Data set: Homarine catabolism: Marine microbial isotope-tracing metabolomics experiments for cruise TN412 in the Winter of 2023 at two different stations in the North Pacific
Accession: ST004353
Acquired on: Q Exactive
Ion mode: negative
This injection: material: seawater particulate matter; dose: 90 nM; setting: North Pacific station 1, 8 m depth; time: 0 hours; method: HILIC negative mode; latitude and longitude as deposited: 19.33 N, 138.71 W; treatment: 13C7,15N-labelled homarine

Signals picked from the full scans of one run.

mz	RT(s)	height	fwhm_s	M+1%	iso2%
137.054	1463	1.3e5	37	-	-
390.871	1464	3.1e5	9	-	-
129.091	1464	1.5e5	20	-	-
394.851	1464	1.2e5	12	-	-
357.884	1465	3.2e5	13	-	-
61.115	1465	2.5e5	38	-	-
97.003	1465	2.3e5	51	-	-
124.014	1465	2.2e5	18	-	-
92.049	1465	2.0e5	35	-	-
79.029	1465	1.9e5	44	-	-
117.019	1465	1.2e5	7	-	-
247.931	1466	1.8e5	20	-	-
524.830	1467	4.1e5	27	-	-
149.035	1467	4.1e5	20	-	-
337.390	1467	3.6e5	31	-	-
463.850	1467	3.2e5	19	-	-
304.404	1467	2.9e5	12	-	-
102.018	1467	2.5e5	22	-	-
458.859	1467	2.4e5	16	-	-
473.860	1467	2.3e5	5	-	-
167.960	1467	2.1e5	17	-	-
171.067	1467	2.1e5	19	-	-
67.029	1468	3.6e5	39	-	-
85.040	1468	3.3e5	33	-	-
344.877	1468	2.3e5	16	-	-
313.918	1468	2.0e5	11	-	-
147.067	1468	1.9e5	49	-	-
515.851	1469	4.4e5	29	-	-
462.867	1469	4.2e5	28	-	-
747.789	1469	4.1e5	16	-	-
549.318	1469	3.4e5	20	-	-
261.918	1469	2.2e5	6	-	-
82.974	1469	2.2e5	13	-	-
177.946	1469	2.1e5	16	-	-
354.892	1469	1.9e5	5	-	-
569.315	1469	2.9e5	5	-	-
417.856	1469	2.5e5	7	-	-
155.045	1469	2.4e5	42	-	-
112.039	1470	3.0e5	46	-	-
135.030	1470	2.9e5	48	-	-
112.003	1470	2.8e5	35	-	-
463.350	1471	3.6e5	39	-	-
337.888	1471	3.3e5	24	-	-
315.902	1471	3.2e5	6	-	-
364.874	1471	1.8e5	19	-	-
468.855	1472	4.9e5	24	-	-
705.798	1472	4.7e5	21	-	-
390.372	1472	4.5e5	13	-	-
760.091	1472	3.1e5	6	-	-
376.881	1472	2.6e5	11	-	-
397.860	1472	2.6e5	22	-	-
129.030	1473	3.0e5	41	-	-
87.044	1473	3.0e5	29	-	-
93.033	1473	2.9e5	69	-	-
126.030	1473	2.9e5	12	-	-
101.060	1473	2.1e5	9	-	-
153.030	1474	4.3e5	17	-	-
98.035	1474	3.7e5	53	-	-
168.041	1474	3.6e5	21	-	-
602.802	1474	3.6e5	12	-	-
782.073	1474	3.1e5	12	-	-
725.099	1474	1.6e5	6	-	-
508.836	1475	5.1e5	27	-	-
878.210	1475	3.6e5	10	-	-
135.055	1475	3.3e5	20	-	-
87.008	1475	2.4e5	55	-	-
574.819	1475	1.8e5	13	-	-
527.831	1476	4.9e5	7	-	-
171.960	1476	4.7e5	27	-	-
157.015	1476	4.4e5	278	-	-
790.071	1476	4.0e5	9	-	-
100.039	1476	3.8e5	26	-	-
800.769	1476	2.9e5	13	-	-
187.062	1476	2.9e5	55	-	-
137.046	1476	2.0e5	35	-	-
69.016	1476	1.9e5	43	-	-
269.928	1477	4.9e5	19	-	-
610.824	1477	4.8e5	25	-	-
270.929	1477	4.1e5	21	-	-
652.816	1477	3.7e5	15	-	-
158.007	1477	3.1e5	100	-	-
182.056	1477	2.1e5	13	-	-
758.783	1478	5.0e5	10	-	-
789.779	1478	3.1e5	15	-	-
644.298	1478	2.8e5	18	-	-
226.054	1478	2.8e5	8	-	-
304.902	1478	2.8e5	11	-	-
357.884	1478	2.6e5	4	-	-
87.019	1478	2.2e5	33	-	-
116.034	1478	1.9e5	15	-	-
121.028	1478	1.6e5	9	-	-
402.884	1478	4.6e5	31	-	-
213.073	1478	3.0e5	39	-	-
830.733	1478	2.8e5	4	-	-
343.896	1478	2.7e5	35	-	-
92.032	1478	1.9e5	8	-	-
689.447	1479	4.2e5	14	-	-
811.762	1479	3.0e5	10	-	-
215.074	1479	1.8e5	11	-	-
803.071	1480	4.5e5	5	-	-
676.111	1480	4.1e5	25	-	-
145.983	1480	4.1e5	38	-	-
860.380	1480	3.1e5	7	-	-
214.081	1480	2.1e5	13	-	-
199.955	1480	2.0e5	11	-	-
864.718	1481	4.9e5	18	-	-
708.270	1481	4.5e5	26	78	-
626.128	1481	4.4e5	14	-	-
825.060	1481	4.2e5	20	-	-
789.738	1481	4.2e5	21	-	-
727.782	1481	3.6e5	11	-	-
516.333	1481	3.3e5	19	-	-
823.411	1481	2.9e5	7	-	-
349.883	1481	2.9e5	7	-	-
381.880	1481	2.0e5	14	-	-
838.391	1482	5.1e5	13	-	-
817.397	1482	4.9e5	20	-	-
315.402	1482	4.6e5	8	60	-
684.108	1482	4.5e5	25	-	-
71.982	1482	4.4e5	26	-	-
190.943	1482	4.4e5	12	-	-
717.446	1482	4.1e5	27	-	-
754.752	1482	3.6e5	18	-	-
417.895	1482	3.1e5	9	-	-
760.087	1482	3.0e5	13	-	-
245.959	1482	2.8e5	12	-	-
646.792	1482	2.6e5	11	-	-
886.722	1482	2.3e5	8	-	-
622.795	1482	2.1e5	8	-	-
377.902	1483	5.0e5	12	-	-
752.763	1484	4.6e5	24	-	-
133.040	1484	3.0e5	63	-	-
128.979	1484	2.9e5	13	-	-
71.012	1484	2.4e5	15	-	-
450.842	1484	2.1e5	12	-	-
167.960	1485	3.5e5	19	-	-
313.918	1485	3.0e5	19	-	-
87.008	1485	2.8e5	17	-	-
102.989	1485	2.7e5	29	-	-
177.946	1485	2.6e5	18	-	-
129.030	1485	2.5e5	21	-	-
738.112	1486	5.0e5	16	-	-
689.452	1486	4.8e5	6	-	-
800.771	1486	4.1e5	9	-	-
739.428	1486	4.0e5	12	204	-
727.759	1486	3.9e5	8	-	-
115.075	1486	2.7e5	18	-	-
485.854	1486	2.4e5	6	-	-
226.917	1486	2.3e5	6	-	-
443.853	1486	2.3e5	11	-	-
146.979	1486	2.0e5	5	-	-
640.789	1486	1.8e5	6	-	-
143.107	1487	2.2e5	43	-	-
710.117	1488	3.7e5	13	-	-
811.762	1488	2.8e5	5	-	-
168.972	1488	2.4e5	32	-	-
549.319	1489	3.2e5	12	108	-
496.836	1489	2.9e5	22	-	-
417.856	1489	2.2e5	7	-	-
87.019	1489	2.1e5	9	-	-
101.034	1489	2.1e5	12	-	-
337.889	1490	3.1e5	8	-	-
314.918	1490	1.9e5	8	-	-
443.354	1491	3.9e5	5	-	-
569.814	1491	1.5e5	6	-	-
124.005	1491	1.2e5	5	-	-
304.902	1492	2.7e5	5	-	-
101.060	1492	2.2e5	13	-	-
463.850	1492	2.0e5	10	-	-
496.337	1493	3.7e5	29	-	-
61.002	1493	3.3e5	3	-	-
101.023	1493	3.2e5	44	-	-
121.028	1493	2.0e5	8	-	-
210.059	1493	1.6e5	9	-	-
111.055	1495	5.0e5	74	-	-
112.039	1495	3.7e5	6	-	-
214.081	1495	2.0e5	7	-	-
171.067	1495	1.7e5	11	-	-
85.028	1495	1.1e5	7	-	-
115.039	1495	1.8e5	7	-	-
128.034	1495	1.6e5	8	-	-
100.003	1496	2.9e5	19	-	-
